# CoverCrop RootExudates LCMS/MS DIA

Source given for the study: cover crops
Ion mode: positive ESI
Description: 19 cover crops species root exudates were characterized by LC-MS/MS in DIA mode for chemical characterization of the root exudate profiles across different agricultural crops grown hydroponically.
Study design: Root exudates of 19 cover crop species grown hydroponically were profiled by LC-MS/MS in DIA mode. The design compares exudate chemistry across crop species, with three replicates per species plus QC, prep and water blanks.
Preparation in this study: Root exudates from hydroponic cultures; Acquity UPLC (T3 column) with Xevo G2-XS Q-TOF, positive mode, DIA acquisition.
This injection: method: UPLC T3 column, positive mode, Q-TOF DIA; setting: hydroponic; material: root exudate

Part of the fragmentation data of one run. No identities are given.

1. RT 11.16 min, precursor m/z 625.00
95.087 15
98.961 26
100.076 22
109.101 11
124.086 13
201.046 50
266.999 68
268.000 16
268.995 12
270.279 25
279.094 46
301.075 14
324.288 10
355.070 66
356.071 20
357.067 13
368.424 22
376.319 17
385.178 34
389.304 18
399.308 24
433.329 22
443.334 37
473.351 12
487.358 31
489.355 14
496.328 100
496.830 50
497.332 17
508.473 35
517.381 14
531.386 22
561.406 11
575.410 17
591.388 11
619.436 11

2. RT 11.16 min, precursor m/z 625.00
95.086 14
98.962 25
100.076 19
100.957 9
109.101 13
124.086 12
201.047 39
266.999 42
268.000 9
270.280 19
279.093 39
301.075 13
355.070 40
356.071 12
368.425 22
376.318 16
385.178 34
389.300 15
399.308 18
429.262 9
429.321 9
433.329 20
443.334 37
487.358 29
489.353 10
495.332 10
496.328 100
496.829 48
497.332 22
508.472 26
509.476 9
517.380 11
531.384 22
573.472 10
575.414 16
619.430 11

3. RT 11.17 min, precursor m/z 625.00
95.086 12
98.962 26
100.076 18
100.958 10
109.102 12
124.087 13
201.047 39
267.000 20
270.280 10
279.094 38
301.075 11
355.070 20
368.425 20
376.318 11
385.178 35
389.303 19
399.308 22
429.318 11
431.313 9
433.330 19
443.333 34
459.343 9
473.347 11
487.361 25
489.358 12
495.329 10
496.328 100
496.831 46
497.332 21
508.471 19
517.377 16
531.390 16
561.407 9
573.470 14
575.398 10
591.389 10

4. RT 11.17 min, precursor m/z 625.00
95.086 12
98.961 25
100.076 20
100.957 9
109.102 13
124.087 15
133.086 9
201.046 40
270.279 9
279.093 36
301.076 13
355.070 10
368.425 22
385.178 41
386.181 10
389.303 19
399.308 21
429.314 11
433.328 19
443.334 35
445.329 9
473.343 13
481.308 11
487.360 27
489.355 13
495.330 11
496.329 100
496.830 52
497.331 21
508.472 12
517.377 15
531.384 21
533.388 10
573.469 9
575.410 21
591.391 11

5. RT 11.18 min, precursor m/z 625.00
95.086 10
98.961 26
100.076 19
100.956 9
109.101 12
124.086 13
124.965 9
133.087 8
201.046 33
270.280 11
279.093 35
301.076 10
308.144 10
355.283 8
368.424 17
385.177 39
389.303 22
399.307 20
429.318 9
433.327 17
443.333 35
444.338 8
445.331 7
473.346 12
481.312 12
487.359 26
489.358 10
495.328 12
496.329 100
496.830 48
497.330 17
517.387 9
531.384 16
575.412 16
591.391 11
619.439 11

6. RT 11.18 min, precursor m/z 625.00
95.086 14
98.961 27
100.076 23
100.957 9
109.101 12
124.086 13
124.965 9
133.086 9
201.046 39
270.280 27
279.094 47
301.075 12
308.143 11
368.426 22
376.318 9
385.178 48
386.181 9
389.302 27
399.307 20
429.317 9
433.327 16
443.333 31
444.340 9
459.342 9
473.346 9
481.312 15
487.360 26
489.356 10
495.327 9
496.328 100
496.830 46
497.331 20
503.368 9
517.377 15
531.390 16
619.440 11

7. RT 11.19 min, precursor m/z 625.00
95.086 14
98.962 30
100.076 21
100.956 9
109.102 13
123.117 9
124.087 15
124.964 9
201.047 42
270.279 50
279.093 45
301.075 12
308.146 12
368.425 21
376.319 13
385.177 57
386.183 11
389.302 26
399.308 21
429.317 8
433.327 18
443.334 32
473.345 10
481.312 14
487.359 28
489.354 11
496.328 100
496.830 53
497.333 17
517.377 15
531.385 20
561.397 9
575.417 14
591.384 9
595.342 9
619.439 11

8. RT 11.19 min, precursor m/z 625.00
95.086 14
98.962 29
100.077 23
100.957 10
109.102 16
123.117 10
124.087 14
201.046 43
270.279 89
271.283 15
279.093 43
301.075 16
308.145 10
355.282 10
368.426 21
376.318 17
385.178 70
386.183 13
389.303 29
399.305 23
401.306 11
429.323 11
433.328 21
443.335 39
473.346 15
481.311 13
487.359 31
489.354 12
496.329 100
496.830 51
497.333 20
517.383 12
531.383 19
561.407 10
575.414 17
595.344 12

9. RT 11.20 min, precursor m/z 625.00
81.070 8
91.055 8
95.085 13
98.962 25
100.076 20
109.102 13
124.087 13
201.047 39
229.141 9
270.280 100
271.282 16
279.094 37
301.075 10
368.426 18
376.318 20
385.177 68
386.183 13
389.301 25
399.308 18
401.303 13
429.313 10
433.329 18
443.334 31
461.325 9
487.359 23
489.352 9
496.329 79
496.830 37
497.333 14
517.376 11
531.386 17
561.407 9
575.413 15
591.384 8
595.345 11
619.435 9

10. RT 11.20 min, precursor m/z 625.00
95.086 14
98.962 20
100.076 17
100.957 8
109.101 13
121.101 8
123.117 7
124.088 13
201.047 36
270.280 100
271.282 17
279.093 37
301.074 9
368.426 16
376.317 15
385.178 66
386.183 13
389.302 20
399.307 15
401.304 14
429.321 10
433.329 14
443.334 29
467.298 8
473.345 10
487.362 24
489.354 8
496.329 71
496.831 33
497.330 13
517.379 10
531.387 16
575.410 13
591.387 10
595.346 9
619.440 8

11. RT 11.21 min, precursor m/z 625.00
81.070 8
95.086 13
98.962 22
100.076 17
100.958 9
109.102 14
124.087 11
201.046 33
270.279 100
271.282 17
279.094 35
301.076 11
368.425 16
376.319 14
385.178 79
386.182 14
389.302 20
399.308 17
401.302 18
427.303 7
429.261 9
429.318 10
433.329 16
443.334 29
445.332 8
467.297 9
487.359 23
489.356 8
496.329 67
496.830 32
497.331 12
517.379 12
531.385 15
575.412 15
591.390 10
619.436 8

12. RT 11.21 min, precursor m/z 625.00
81.071 9
95.085 16
98.962 26
100.076 22
100.957 10
109.102 15
124.086 14
201.047 43
229.142 9
270.279 93
271.282 17
279.095 41
301.076 12
368.426 19
385.178 100
386.182 19
389.302 24
399.307 18
401.302 24
427.306 10
429.260 13
429.321 10
433.327 18
443.333 33
445.328 11
467.298 14
473.347 13
487.360 23
489.355 11
496.329 72
496.829 33
497.329 13
531.384 19
575.408 15
603.406 9
619.438 11

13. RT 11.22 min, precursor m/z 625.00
95.086 14
98.962 22
100.076 17
100.957 8
109.101 14
123.117 9
124.087 15
201.046 35
270.280 57
279.094 40
301.076 11
368.425 14
385.178 100
386.182 18
389.303 18
399.308 15
401.302 22
407.278 8
427.304 8
429.261 10
429.323 9
433.328 15
443.334 28
445.328 9
467.297 10
473.344 9
487.360 22
489.356 10
496.329 54
496.832 26
497.333 11
503.368 8
531.391 12
575.413 13
591.387 8
619.437 10

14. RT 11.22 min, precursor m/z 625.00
55.055 10
58.029 12
67.055 13
69.070 16
69.994 23
81.070 21
83.087 16
84.960 13
91.054 11
95.086 30
98.962 40
100.076 39
100.957 14
109.101 17
124.087 16
124.965 16
201.048 33
270.280 33
279.094 35
301.076 11
368.426 14
385.179 100
386.184 19
389.303 15
399.309 14
401.304 21
429.262 10
433.330 13
443.334 25
445.328 10
487.361 18
489.358 10
496.330 55
496.833 31
531.386 15
575.411 10

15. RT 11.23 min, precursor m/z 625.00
81.070 7
95.086 14
98.962 19
100.076 16
109.102 12
124.087 11
201.046 32
270.280 16
279.094 31
301.076 9
368.424 14
379.164 10
385.178 100
386.181 18
389.302 15
397.134 8
399.307 15
401.152 7
401.303 18
407.281 7
429.262 10
429.321 9
433.329 13
443.334 26
445.330 11
459.292 7
473.350 7
487.360 18
489.355 8
496.328 42
496.832 18
497.331 7
531.386 14
533.378 7
575.411 12
619.437 7

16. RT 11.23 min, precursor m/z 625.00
95.086 12
98.962 17
100.076 15
100.958 7
109.101 12
121.101 7
124.088 11
201.047 30
279.093 30
301.076 9
368.425 12
379.161 9
385.179 100
386.183 20
389.303 15
397.135 7
399.309 15
401.304 18
429.260 8
429.318 7
433.328 12
443.334 23
445.331 9
459.293 8
473.352 8
487.361 18
496.329 35
496.832 19
497.332 7
512.503 8
517.378 10
531.389 11
561.403 8
575.406 9
591.394 8
619.440 9

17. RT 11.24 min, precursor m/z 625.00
81.071 6
95.086 12
98.962 17
100.076 14
100.957 6
109.101 10
124.088 11
201.047 28
229.142 6
256.264 6
279.093 28
283.263 7
301.076 9
368.425 12
379.163 8
385.178 100
386.181 18
389.302 13
397.135 8
399.308 13
401.303 16
429.261 9
429.316 7
433.329 13
443.335 22
445.330 8
459.289 8
473.351 10
487.358 16
496.328 32
496.830 16
512.503 16
517.375 9
531.386 13
575.414 12
619.438 9

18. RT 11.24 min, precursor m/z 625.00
95.085 11
98.962 17
100.076 14
109.102 8
124.087 10
201.047 27
232.076 7
256.264 8
279.094 31
283.263 7
301.077 9
368.425 11
379.162 7
385.178 100
386.181 19
389.302 13
397.132 7
399.307 12
401.303 16
429.261 11
433.331 12
443.334 20
445.329 8
459.292 8
473.352 8
487.362 18
489.358 7
496.329 29
496.829 15
497.332 7
512.504 24
513.508 8
517.375 8
531.391 11
547.395 7
575.416 8

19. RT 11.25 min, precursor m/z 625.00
95.086 9
98.962 16
100.076 13
109.102 8
121.103 7
124.086 8
201.047 23
232.077 9
256.264 9
279.093 26
283.264 9
301.075 7
368.425 9
379.163 8
385.179 100
386.182 18
389.302 13
397.134 7
399.310 14
401.303 15
429.261 6
429.320 8
433.328 11
443.334 20
459.292 8
487.360 16
489.356 6
496.328 25
496.829 12
512.503 26
513.507 9
517.376 8
531.387 12
547.397 8
575.410 11
619.442 8

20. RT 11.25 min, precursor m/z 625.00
95.086 9
98.961 15
100.076 13
109.102 9
124.086 9
201.047 26
232.077 9
255.232 8
256.264 7
270.280 6
279.094 27
283.263 8
301.077 7
368.426 11
379.161 10
385.178 100
386.182 19
389.302 15
397.135 7
399.308 11
401.304 14
429.315 8
433.331 9
443.335 19
445.329 7
459.294 8
487.360 14
496.328 22
496.831 10
512.504 25
513.508 8
517.377 9
531.386 12
575.417 10
584.526 6
591.386 7

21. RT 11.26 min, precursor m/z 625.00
95.086 7
98.962 15
100.076 15
100.958 7
109.102 8
124.087 10
201.047 28
232.076 7
255.233 10
270.280 11
279.094 25
283.263 7
301.076 7
368.425 10
379.162 9
385.179 100
386.182 19
389.302 12
397.135 8
399.309 12
401.153 6
401.303 13
433.331 7
438.503 7
443.335 19
445.330 6
459.295 9
473.345 9
487.361 15
496.329 21
496.830 10
512.504 18
531.389 12
547.396 7
575.417 10
584.526 9

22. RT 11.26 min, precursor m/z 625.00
95.086 9
98.962 15
100.076 15
109.103 8
124.087 8
124.965 7
158.154 7
201.046 28
255.232 10
270.280 17
279.093 30
283.264 7
301.077 9
368.426 10
379.163 8
385.178 100
386.183 19
389.302 13
397.136 9
399.308 13
401.304 12
429.318 8
433.329 8
438.504 16
443.333 19
459.293 10
487.360 15
496.328 16
496.830 9
512.505 14
517.382 9
531.389 13
547.394 7
575.410 11
584.526 13
619.441 7

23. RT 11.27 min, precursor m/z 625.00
95.085 7
98.962 17
100.075 13
109.102 7
123.118 7
124.086 9
158.154 8
201.047 31
255.233 9
270.279 22
279.093 27
283.262 7
301.077 8
368.425 10
379.164 9
385.178 100
386.182 18
389.304 14
397.133 7
399.309 11
401.302 10
433.330 7
438.503 26
439.507 7
443.334 19
459.291 8
473.347 7
487.360 17
491.372 7
496.330 16
496.831 7
512.505 9
517.377 11
531.386 13
575.409 12
584.524 12

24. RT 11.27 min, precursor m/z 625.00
95.086 8
98.961 15
100.076 14
109.101 8
124.087 10
158.154 9
201.047 29
255.233 7
270.280 28
279.094 29
301.076 7
368.425 10
379.161 7
385.178 100
386.182 20
389.303 13
397.134 8
399.308 12
401.153 7
401.302 12
429.323 7
433.327 7
438.504 34
439.507 9
443.334 22
459.293 9
473.340 8
487.361 18
491.370 7
496.329 15
496.830 8
531.389 13
559.391 7
575.404 7
584.524 10
619.444 6

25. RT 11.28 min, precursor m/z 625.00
95.086 8
98.962 17
100.075 15
100.957 7
109.102 9
124.087 9
158.155 9
201.046 28
270.279 27
279.094 31
301.075 8
368.425 10
379.162 7
385.179 100
386.183 18
389.303 13
397.135 7
399.306 13
401.303 11
438.503 32
439.508 10
443.334 20
445.331 7
447.345 8
459.292 10
487.360 19
491.370 7
496.328 15
512.503 7
515.357 7
517.380 7
531.387 12
533.379 7
575.412 9
584.525 7
619.438 7

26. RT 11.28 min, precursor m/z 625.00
95.086 8
98.961 17
100.076 15
100.958 7
109.101 9
124.087 11
158.154 8
201.047 28
270.279 21
279.094 31
301.077 9
368.426 9
379.162 8
383.276 7
385.179 100
386.183 18
389.304 13
397.134 7
399.308 15
401.304 13
429.319 7
438.504 26
439.508 8
443.334 21
447.343 8
459.293 8
487.360 17
491.372 7
496.327 12
517.380 11
531.389 13
575.412 11
584.524 8
591.387 8
603.414 7
619.440 8

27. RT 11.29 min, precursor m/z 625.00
95.086 10
98.961 19
100.076 20
109.101 10
123.118 7
124.086 12
201.046 31
270.280 18
279.093 34
301.077 10
368.425 10
376.318 14
379.163 7
383.278 7
385.178 100
386.182 20
389.302 12
399.307 15
401.303 14
429.322 8
438.504 24
439.507 8
443.334 23
445.330 8
459.296 9
473.350 10
481.313 8
487.361 18
491.371 8
496.330 13
517.377 12
531.387 14
561.398 8
575.414 13
591.392 10
603.414 8

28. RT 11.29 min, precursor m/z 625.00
95.086 11
98.962 22
100.076 20
100.958 8
109.101 10
124.087 13
201.047 34
270.279 14
279.094 36
301.076 12
368.426 13
376.318 22
379.162 8
385.178 100
386.182 18
389.303 14
397.134 8
399.308 18
401.304 14
429.320 8
438.504 19
443.333 24
445.331 9
447.346 10
459.290 8
473.350 11
481.313 10
487.362 21
496.329 10
517.380 10
531.386 17
547.398 8
575.425 8
584.526 8
591.386 9
603.409 9

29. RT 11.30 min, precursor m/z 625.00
95.086 11
98.962 20
100.076 18
109.101 10
124.088 13
201.046 42
270.280 11
279.094 41
301.075 11
368.425 12
376.318 29
377.321 9
385.178 100
386.184 18
389.304 14
399.309 20
401.304 15
427.247 9
429.262 9
429.321 9
438.503 15
443.334 29
447.345 12
459.292 10
473.348 12
481.314 11
487.362 21
496.327 10
517.382 10
531.389 18
545.402 9
575.414 14
591.385 9
603.411 9
613.401 9
619.434 11

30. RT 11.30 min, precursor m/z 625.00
95.085 9
98.962 24
100.076 21
109.102 13
124.087 15
201.047 42
279.094 42
301.076 12
368.425 11
376.319 36
377.324 10
385.179 100
386.183 18
389.302 15
396.456 14
399.309 20
401.304 17
427.246 18
429.263 11
429.319 12
438.503 13
443.334 27
445.329 10
447.344 10
459.291 10
473.351 11
487.362 24
489.360 10
491.369 10
496.330 12
517.383 14
522.486 11
531.387 18
575.413 13
591.389 14
613.405 12

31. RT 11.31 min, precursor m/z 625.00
95.086 11
98.962 22
100.076 21
100.958 10
109.101 11
124.087 17
201.047 45
279.094 52
301.076 13
301.141 19
368.426 15
376.319 34
385.178 100
386.182 20
389.303 14
396.456 19
399.307 23
401.303 15
427.245 30
427.302 14
429.263 15
429.320 12
438.504 12
443.334 32
445.331 11
447.343 12
473.349 13
487.360 24
517.374 10
522.488 12
531.389 20
575.416 17
589.425 11
591.388 14
613.399 12
619.435 11

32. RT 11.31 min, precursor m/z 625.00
95.087 15
98.962 29
100.076 24
109.101 15
124.087 17
201.046 47
270.280 14
279.093 48
301.076 14
301.141 34
368.425 16
376.320 32
385.178 100
386.182 20
389.303 16
396.456 27
399.307 26
401.305 16
427.246 48
427.305 27
429.261 13
429.321 14
438.505 12
443.334 35
445.328 13
447.343 14
473.357 13
487.361 29
491.368 12
495.320 11
517.385 11
522.490 13
531.386 19
575.418 12
591.388 20
613.402 15

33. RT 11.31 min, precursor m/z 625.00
95.086 13
98.962 28
100.076 25
100.959 12
109.102 15
124.087 16
201.047 48
270.281 15
279.094 55
301.076 15
301.142 42
368.424 14
376.319 22
385.178 100
386.181 16
389.304 15
396.457 28
399.308 29
401.305 15
427.246 61
427.304 38
428.249 14
429.322 13
443.334 32
447.345 12
473.349 20
487.362 29
491.376 14
501.248 12
503.371 12
517.382 17
531.381 15
545.402 13
575.414 18
591.386 21
613.403 14

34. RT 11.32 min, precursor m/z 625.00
95.086 15
98.961 33
100.076 29
100.957 13
109.101 15
124.087 20
201.047 62
270.280 21
279.093 61
301.075 14
301.141 47
368.426 17
376.319 14
385.178 100
386.182 19
389.301 16
396.456 35
399.308 30
427.245 74
427.304 49
428.250 16
428.308 13
429.319 18
443.334 40
447.342 15
487.360 32
491.369 15
501.250 16
517.377 16
531.390 18
545.400 14
547.395 14
575.413 21
591.389 25
609.365 14
613.401 20

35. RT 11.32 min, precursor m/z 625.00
95.086 19
98.962 40
100.076 34
109.101 16
124.087 23
124.965 14
201.046 59
270.279 24
279.093 62
301.075 17
301.142 46
368.424 19
385.178 100
386.183 19
389.304 21
396.457 38
399.307 39
427.245 70
427.303 67
428.250 18
429.317 21
443.334 40
447.346 22
471.327 15
473.349 18
487.362 38
491.371 20
495.324 18
501.247 18
517.378 21
531.388 29
569.374 16
575.414 29
591.388 28
609.360 20
613.401 20

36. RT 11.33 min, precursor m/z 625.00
95.086 19
98.962 40
100.076 40
109.101 22
124.087 28
201.047 81
270.279 20
279.094 80
301.076 21
301.141 35
368.426 22
369.297 21
385.179 100
386.183 20
389.303 21
396.458 39
399.308 42
427.246 58
427.303 72
443.334 50
447.344 28
461.359 20
471.331 36
473.348 23
481.314 23
487.362 45
491.372 20
495.324 25
517.376 28
531.390 28
547.397 18
569.374 18
591.390 35
609.364 30
613.405 25
619.439 21

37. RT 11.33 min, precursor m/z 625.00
95.086 24
98.962 48
100.077 40
109.102 21
124.087 30
201.047 66
279.095 73
301.142 23
368.426 27
369.299 38
385.179 100
389.303 26
396.456 33
399.308 43
413.326 20
427.245 35
427.304 54
429.317 22
443.334 53
447.344 30
471.329 55
473.347 27
481.314 46
487.359 47
489.365 25
495.327 24
501.248 22
517.385 22
531.390 35
538.519 20
547.397 22
569.375 29
575.421 28
591.388 39
609.362 42
613.401 28

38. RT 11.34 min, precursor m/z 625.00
95.086 28
98.962 51
100.076 47
109.102 26
124.088 30
201.046 85
279.094 83
301.075 24
369.297 72
376.319 47
385.179 100
389.302 30
396.456 38
399.308 52
413.323 32
427.246 24
427.303 39
429.321 29
441.319 28
443.332 52
447.344 37
471.329 81
473.344 31
481.313 81
487.363 49
489.362 27
501.247 28
515.361 33
531.390 41
538.521 28
569.374 24
575.409 24
591.389 43
595.347 29
609.363 43
613.400 26

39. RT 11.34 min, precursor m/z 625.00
95.087 26
98.962 45
100.076 40
109.101 31
124.087 27
201.046 85
279.094 94
301.076 24
369.298 100
376.319 61
385.178 74
389.301 24
396.457 28
399.307 49
413.324 57
427.305 30
441.322 31
443.334 48
447.343 37
457.348 27
471.329 76
473.345 25
481.313 97
482.315 26
487.362 49
501.248 26
501.373 29
503.295 24
515.358 51
531.389 33
569.374 34
575.419 32
591.389 45
595.347 38
609.365 35
613.401 28

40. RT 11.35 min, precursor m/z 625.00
95.086 23
98.962 36
100.076 32
109.101 21
201.047 60
279.094 62
284.295 22
369.297 100
376.318 66
385.179 54
389.303 24
396.457 22
399.308 39
413.322 71
441.321 20
443.334 40
447.343 26
457.350 33
471.330 63
473.344 23
481.312 87
482.317 23
487.361 37
501.247 24
501.374 27
503.300 21
515.355 49
517.373 22
531.388 27
545.401 24
569.377 30
575.413 25
589.421 20
591.390 37
595.346 35
613.401 21
